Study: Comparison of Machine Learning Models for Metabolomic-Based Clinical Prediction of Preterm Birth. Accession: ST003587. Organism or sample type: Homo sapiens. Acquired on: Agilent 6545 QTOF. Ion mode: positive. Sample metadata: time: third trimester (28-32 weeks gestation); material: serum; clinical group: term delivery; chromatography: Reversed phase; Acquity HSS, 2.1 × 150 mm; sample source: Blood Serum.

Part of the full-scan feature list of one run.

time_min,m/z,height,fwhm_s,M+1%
0.92,152.022,8.7e2,4,-
0.92,154.058,8.3e2,8,-
0.92,156.042,5.4e2,8,-
0.92,376.927,5.0e2,7,-
0.92,249.106,4.4e2,4,-
0.92,196.865,1.9e3,4,-
0.92,312.781,8.8e2,4,-
0.92,200.859,6.7e2,4,-
0.92,434.689,5.4e2,3,-
0.92,376.730,4.6e2,4,-
0.92,316.110,4.6e2,8,-
0.93,198.862,1.5e3,5,-
0.93,258.817,1.4e3,5,-
0.93,82.944,1.1e3,8,-
0.93,230.953,7.9e2,3,-
0.93,232.951,4.9e2,3,-
0.93,172.995,5.7e2,5,-
0.93,147.120,5.3e2,9,-
0.95,110.060,1.7e3,5,-
0.95,134.118,9.0e2,8,-
0.95,191.041,9.6e2,7,-
0.95,338.049,9.3e2,9,-
0.95,318.969,8.4e2,7,-
0.95,172.169,4.6e2,4,-
0.95,271.212,4.5e2,4,-
0.96,300.105,1.5e3,9,-
0.96,218.174,1.2e3,6,-
0.96,328.222,5.9e2,7,-
0.96,180.101,2.7e3,6,-
0.96,208.095,1.6e3,8,-
0.96,215.175,1.3e3,4,-
0.96,395.303,9.8e2,3,-
0.96,100.112,7.6e2,8,-
0.96,234.169,7.0e2,7,-
0.96,123.117,6.5e2,6,-
0.96,246.206,6.5e2,4,-
0.96,320.966,5.7e2,7,-
0.96,288.105,5.4e2,9,-
0.96,378.924,5.0e2,7,-
0.96,439.328,5.0e2,3,-
